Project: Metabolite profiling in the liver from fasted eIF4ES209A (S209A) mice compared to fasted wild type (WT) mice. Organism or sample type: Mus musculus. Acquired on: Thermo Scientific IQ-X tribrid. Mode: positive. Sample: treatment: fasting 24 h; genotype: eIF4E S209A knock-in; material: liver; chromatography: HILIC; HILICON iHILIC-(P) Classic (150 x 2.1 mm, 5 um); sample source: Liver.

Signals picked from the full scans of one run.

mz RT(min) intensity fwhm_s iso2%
716.522 1.49 1.8e6 4 -
228.196 1.49 1.6e6 4 -
226.180 1.49 1.6e6 4 -
149.023 1.49 1.5e6 4 -
344.226 1.49 7.8e5 4 -
279.159 1.49 7.2e5 4 -
399.275 1.49 7.2e5 4 -
124.087 1.49 6.7e5 8 -
244.191 1.49 6.2e5 4 -
209.154 1.49 4.9e5 4 -
313.274 1.49 4.7e5 4 -
714.506 1.49 4.6e5 4 -
522.286 1.49 4.1e5 4 -
300.326 1.49 4.0e5 4 -
832.584 1.52 4.6e6 12 -
834.599 1.52 4.5e6 10 18
811.603 1.52 1.9e6 13 11
393.286 1.52 1.8e6 6 -
830.568 1.52 1.5e6 12 -
464.283 1.52 1.3e6 6 -
500.304 1.52 1.3e6 6 -
376.260 1.52 1.2e6 6 -
89.618 1.52 8.4e5 9 -
482.293 1.52 7.8e5 6 -
355.284 1.52 6.9e5 6 -
353.269 1.52 6.4e5 7 -
517.330 1.52 5.0e5 6 -
84.285 1.56 1.6e6 10 -
89.619 1.56 6.9e5 15 -
758.568 1.59 7.1e7 12 18
806.569 1.59 3.7e7 13 23
782.569 1.59 3.1e7 13 -
756.553 1.59 1.4e7 12 -
784.582 1.59 1.3e7 13 -
786.599 1.59 7.4e6 13 13
780.553 1.59 6.3e6 13 -
810.599 1.59 3.9e6 13 -
804.553 1.59 2.8e6 13 -
778.538 1.59 7.9e5 12 -
84.396 1.59 7.0e5 6 -
86.951 1.59 6.5e5 6 -
89.620 1.59 6.0e5 7 -
84.398 1.59 5.5e5 10 -
772.584 1.59 5.4e5 15 -
770.568 1.59 5.2e5 15 -
86.953 1.59 4.9e5 9 -
730.538 1.61 2.0e6 10 -
732.553 1.61 1.9e6 10 -
245.186 1.61 1.6e6 7 -
361.274 1.61 1.6e6 9 -
84.286 1.61 1.4e6 10 -
754.538 1.61 1.2e6 12 -
744.553 1.61 1.0e6 15 24
734.568 1.61 1.0e6 12 11
621.303 1.61 9.1e5 7 14
570.282 1.61 7.1e5 10 -
774.563 1.61 6.8e5 9 20
84.396 1.61 6.4e5 13 -
86.952 1.61 5.1e5 13 -
772.548 1.61 4.9e5 9 -
546.283 1.61 4.2e5 9 -
184.060 1.61 4.1e5 6 -
603.293 1.64 1.4e6 9 7
84.286 1.64 1.0e6 13 -
666.434 1.64 5.1e5 9 -
790.559 1.64 4.3e5 9 -
531.310 1.66 3.6e6 7 -
514.283 1.66 2.8e6 7 -
583.324 1.66 2.6e6 7 7
650.439 1.66 1.3e6 7 8
601.335 1.66 9.9e5 7 -
496.273 1.66 9.0e5 7 -
350.163 1.66 6.4e5 7 -
341.305 1.66 5.7e5 9 -
226.180 1.66 5.3e5 9 -
406.201 1.66 4.8e5 7 -
244.191 1.66 4.2e5 6 -
265.155 1.69 1.6e6 6 -
555.293 1.69 8.8e5 7 -
703.575 1.71 4.6e6 9 11
231.170 1.71 2.8e6 6 -
701.559 1.71 7.2e5 9 -
188.074 1.71 5.6e5 6 -
282.170 1.71 4.9e5 7 -
299.197 1.71 4.7e5 7 -
622.408 1.71 4.5e5 9 -
689.559 1.71 4.4e5 7 -
307.202 1.71 4.3e5 6 -
595.349 1.71 4.0e5 7 17
526.293 1.73 6.6e6 7 5
502.293 1.73 3.7e6 7 5
146.117 1.73 2.7e6 6 -
180.102 1.73 2.3e6 6 -
232.136 1.73 2.2e6 6 -
176.074 1.73 1.0e6 6 -
580.361 1.73 9.0e5 7 -
217.155 1.73 6.7e5 7 -
86.096 1.73 5.3e5 7 -
306.173 1.73 4.7e5 6 -
594.377 1.73 4.4e5 9 -
638.439 1.73 4.4e5 9 -
482.324 1.76 4.5e6 9 5
454.389 1.76 2.1e6 9 -
452.374 1.76 1.1e6 7 -
164.074 1.76 1.0e6 6 -
415.233 1.76 7.6e5 7 -
132.102 1.76 7.5e5 7 -
533.326 1.78 1.0e7 9 5
428.373 1.78 4.9e6 9 4
480.278 1.78 4.4e6 10 3
480.309 1.78 3.9e6 9 -
516.299 1.78 3.9e6 9 4
498.288 1.78 3.5e6 9 -
478.293 1.78 3.4e6 9 -
462.267 1.78 2.1e6 9 -
203.139 1.78 1.3e6 6 -
450.270 1.78 1.0e6 7 -
450.357 1.78 4.7e5 9 -
426.358 1.81 1.7e7 9 -
448.342 1.81 4.2e6 7 -
446.327 1.81 1.0e6 7 -
550.387 1.81 1.0e6 7 -
552.402 1.81 9.1e5 7 -
969.583 1.81 7.4e5 6 -
414.358 1.81 5.9e5 7 -
568.340 1.83 2.1e7 9 7
424.342 1.83 1.6e7 9 -
454.293 1.83 9.1e6 9 4
144.982 1.83 3.2e6 9 41
233.915 1.83 3.0e6 7 89
538.387 1.83 1.6e6 9 -
324.846 1.83 1.0e6 6 -
322.847 1.83 7.4e5 7 -
237.911 1.83 5.3e5 7 -
216.123 1.83 5.0e5 7 -
548.371 1.83 4.3e5 13 -
326.844 1.83 4.0e5 7 -
524.371 1.85 7.4e7 10 5
544.340 1.85 1.7e7 10 10
400.342 1.85 1.6e7 9 3
422.327 1.85 1.6e6 9 -
300.290 1.85 6.7e5 9 -
452.277 1.85 4.2e5 9 -
522.355 1.88 2.8e7 10 -
398.327 1.88 6.0e6 9 -
184.073 1.88 4.7e5 28 -
520.340 1.90 7.4e7 10 -
510.355 1.90 5.0e6 9 5
396.311 1.90 2.5e6 9 -
542.323 1.90 1.0e6 10 -
196.097 1.90 6.8e5 7 -
496.340 1.93 3.1e8 9 5
508.340 1.93 8.0e5 9 -
394.295 1.93 7.9e5 9 -
239.149 1.93 6.9e5 6 -
478.330 1.93 5.2e5 9 -
991.671 1.95 2.5e7 7 18
372.311 1.95 5.2e6 9 3
518.323 1.95 3.6e6 10 -
124.084 1.95 1.5e6 9 -
989.655 1.95 1.4e6 7 -
110.185 1.95 5.8e5 7 -
707.427 1.95 5.5e5 10 -
494.324 1.98 9.9e6 9 -
370.296 1.98 4.1e6 9 -
482.324 1.98 3.0e6 9 3
162.058 1.98 2.3e6 7 -
482.360 1.98 1.7e6 9 -
620.364 1.98 6.4e5 9 -
534.295 1.98 4.6e5 13 -
368.280 2.00 1.9e6 7 -
442.353 2.00 1.8e6 9 -
195.123 2.00 7.4e5 6 -
468.309 2.02 2.0e6 9 3
440.337 2.02 1.8e6 7 -
104.071 2.02 1.5e6 35 -
343.296 2.02 5.6e5 7 -
344.280 2.05 3.2e6 7 -
203.139 2.05 1.5e6 7 -
295.165 2.05 1.1e6 9 -
298.347 2.05 6.7e5 9 -
438.322 2.05 4.2e5 9 -
416.337 2.07 2.0e6 9 5
342.264 2.07 1.9e6 7 -
279.137 2.07 1.0e6 7 -
263.139 2.07 4.0e5 12 -
149.074 2.10 3.1e6 7 4
134.081 2.10 2.9e6 7 -
414.322 2.10 1.7e6 7 -
233.150 2.10 1.4e6 9 -
261.127 2.10 1.1e6 7 -
130.086 2.10 8.5e5 6 -
182.092 2.10 6.9e5 6 -
536.335 2.10 4.6e5 9 -
116.071 2.12 7.5e5 7 -
412.306 2.12 6.9e5 6 -
426.322 2.12 5.5e5 6 -
606.348 2.12 5.3e5 7 -
200.128 2.12 5.3e5 6 -
218.139 2.12 4.1e5 6 -
316.248 2.15 3.5e6 6 -
386.291 2.15 2.3e6 8 -
229.155 2.15 2.0e6 11 -
388.306 2.15 1.6e6 6 -
90.055 2.15 7.3e5 6 -
161.092 2.15 6.5e5 6 -
302.215 2.15 4.9e5 6 -
300.199 2.15 4.7e5 6 -
151.096 2.15 4.5e5 6 -
187.108 2.15 4.2e5 6 -
384.275 2.17 2.6e6 6 -
253.118 2.17 1.7e6 9 -
314.233 2.17 1.4e6 6 -
226.180 2.17 1.3e6 6 -
148.043 2.17 1.2e6 6 -
304.158 2.17 8.1e5 4 -
281.150 2.17 5.2e5 6 -
276.199 2.17 4.1e5 4 -
247.167 2.20 7.1e6 11 -
124.087 2.20 2.5e6 24 1
288.217 2.20 2.5e6 6 -
274.184 2.20 1.5e6 6 -
360.275 2.20 1.1e6 6 -
358.259 2.20 6.1e5 6 -
305.161 2.20 4.2e5 8 -
188.092 2.22 6.2e5 8 -
120.066 2.33 2.2e6 9 1
123.059 2.46 1.1e6 9 22
123.055 2.48 1.0e8 11 -
124.059 2.48 7.6e6 11 -
298.097 2.48 3.9e6 19 4
165.114 2.48 6.2e5 146 -
161.092 2.51 3.1e6 11 -
189.123 2.51 1.2e6 14 -
144.066 2.51 1.0e6 11 -
139.050 2.56 1.6e6 12 -
153.066 2.61 4.8e6 11 -
146.027 2.61 1.4e6 9 4
147.076 2.64 7.4e5 9 -
219.134 2.66 2.5e6 9 -
168.066 2.66 1.5e6 9 -
271.075 2.66 1.3e6 9 4
170.093 2.69 7.5e5 13 13
226.180 2.69 7.2e5 11 -
247.167 2.72 4.7e6 22 2
124.087 2.72 1.8e6 110 3
215.139 2.72 7.0e5 13 -
169.061 2.72 4.6e5 11 -
231.134 2.74 5.9e5 9 -
260.186 2.80 1.8e6 16 1
260.161 2.80 9.6e5 19 2
250.094 2.82 3.0e7 13 1
148.043 2.82 1.9e6 9 4
461.182 2.82 9.1e5 13 4
132.066 2.98 4.6e5 11 -
134.027 3.00 3.1e6 11 4
88.022 3.00 4.2e5 11 -
250.051 3.06 4.0e5 15 9
172.097 3.08 5.5e5 12 -
134.081 3.08 4.2e5 9 -
212.102 3.11 1.3e6 18 -
189.124 3.13 3.3e6 12 -
190.108 3.13 2.1e6 15 -
217.118 3.13 1.2e6 12 -
207.124 3.13 6.0e5 137 -
143.118 3.13 4.5e5 12 -
241.204 3.18 7.9e5 24 -
246.170 3.23 2.0e6 19 -
175.108 3.23 5.1e5 13 -
220.118 3.30 1.3e7 15 1
220.136 3.38 6.9e5 11 4
205.118 3.41 4.0e5 17 -
171.077 3.48 1.9e6 14 -
162.076 3.48 1.1e6 12 -
104.071 3.51 1.7e6 79 -
180.033 3.51 1.4e6 11 5
230.140 3.51 4.8e5 174 -
240.102 3.53 4.9e6 14 1
90.091 3.56 5.3e5 182 -
251.078 3.61 1.6e6 11 -
137.046 3.61 1.1e6 12 -
255.145 3.66 4.7e5 16 -
377.146 3.66 4.2e5 16 -
115.087 3.72 5.2e5 9 -
246.145 3.77 4.2e5 14 -
232.154 3.82 1.3e7 12 1
268.121 3.84 5.6e5 12 -
268.117 3.84 5.0e5 15 -
268.104 3.87 8.5e7 14 1
479.192 3.87 3.2e6 14 3
136.062 3.90 1.4e7 11 -
95.060 3.92 5.8e5 16 -
141.066 3.95 5.3e6 11 -
257.113 3.95 4.2e5 11 -
114.066 4.00 1.8e7 11 -
136.062 4.00 5.0e6 9 -
227.125 4.00 1.2e6 8 -
325.154 4.03 4.2e5 9 -
276.127 4.13 2.8e6 11 4
130.050 4.13 5.0e5 9 -
212.095 4.18 1.4e7 102 4
173.067 4.18 1.5e6 8 -
194.085 4.18 6.3e5 100 -
271.093 4.18 6.0e5 9 -
328.140 4.18 4.4e5 9 -
104.071 4.21 2.2e6 14 -
122.081 4.21 6.0e5 14 -
166.072 4.21 5.8e5 9 4
234.077 4.23 2.5e6 11 4
294.155 4.26 1.3e6 11 2
250.051 4.26 1.1e6 12 9
158.118 4.31 7.1e6 9 -
260.150 4.39 1.4e6 9 1
218.139 4.44 2.1e7 11 1
496.340 4.44 4.8e5 11 6
166.086 4.47 3.8e7 11 -
137.046 4.47 3.1e7 9 -
120.081 4.47 1.1e7 9 -
302.125 4.47 1.6e6 8 -
187.108 4.47 9.0e5 14 -
159.028 4.49 8.2e5 9 -
217.118 4.49 6.4e5 16 -
175.002 4.49 5.1e5 9 8
171.113 4.54 3.0e6 39 -
226.180 4.54 6.3e5 34 -
229.155 4.54 4.2e5 11 -
104.071 4.57 2.4e6 36 -
214.091 4.57 5.9e5 37 -
191.103 4.60 8.4e5 9 -
234.077 4.60 7.2e5 22 -
194.085 4.60 6.6e5 37 -
198.087 4.65 1.2e7 8 1
219.098 4.67 1.5e6 9 -
240.090 4.67 1.4e6 13 4
144.102 4.73 9.3e6 9 -
232.118 4.73 4.5e5 9 29
233.113 4.75 1.5e6 9 1
124.087 4.75 1.1e6 27 -
276.181 4.78 1.7e6 9 1
144.982 4.78 8.2e5 39 -
112.051 4.78 8.1e5 9 -
76.076 4.78 7.8e5 6 -
123.055 4.80 1.0e6 12 -
141.066 4.83 5.5e6 8 -
130.050 4.86 6.2e6 9 1
211.069 4.86 3.2e6 9 -
84.044 4.86 8.0e5 9 -
227.043 4.86 7.1e5 9 7
129.066 4.86 5.4e5 11 -
189.087 4.88 2.5e7 11 1
172.061 4.88 6.4e6 9 1
171.077 4.88 1.2e6 9 -
362.218 4.88 9.1e5 9 -
359.104 4.91 6.6e6 12 4
132.102 4.96 4.1e7 9 -
86.096 4.96 1.3e7 9 -
244.112 4.96 8.9e5 8 -
162.076 4.99 1.3e6 8 -
262.165 5.01 2.8e6 8 -
201.087 5.01 5.6e5 8 -
157.061 5.04 1.8e6 6 -
288.192 5.04 5.3e5 12 -
118.086 5.06 2.3e8 11 -
235.165 5.09 4.4e7 8 1
118.081 5.09 1.5e6 9 -
119.090 5.11 1.3e7 11 1
321.202 5.11 4.7e6 8 -
204.114 5.11 8.3e5 8 -
118.079 5.11 6.2e5 11 -
204.123 5.14 1.2e8 9 1
118.089 5.14 3.1e6 12 31
118.091 5.14 1.9e6 12 -
118.091 5.14 1.9e6 8 -
118.093 5.14 6.8e5 6 -
137.046 5.17 1.8e7 9 -
269.088 5.17 3.5e6 9 -
688.156 5.17 2.5e6 9 9
537.169 5.17 5.3e5 9 -
132.102 5.24 2.9e7 9 -
86.096 5.24 9.7e6 8 -
218.114 5.24 1.2e6 8 12
201.087 5.24 1.1e6 8 -
302.142 5.24 4.0e5 8 -
139.050 5.27 1.0e6 9 -
295.129 5.27 8.2e5 8 -
150.058 5.32 1.7e7 9 4
133.032 5.32 3.2e6 8 4
130.086 5.32 1.7e6 11 -
104.053 5.32 1.4e6 9 4
234.077 5.32 1.2e6 17 5
250.051 5.32 6.8e5 22 9
218.139 5.35 2.3e6 9 -
318.191 5.35 1.2e6 12 2
316.176 5.37 4.7e6 9 2
188.092 5.37 5.6e5 9 -
171.113 5.40 2.3e6 76 -
173.129 5.42 1.1e6 8 -
144.982 5.42 7.5e5 22 47
248.149 5.45 2.4e7 9 1
124.087 5.45 8.8e5 25 -
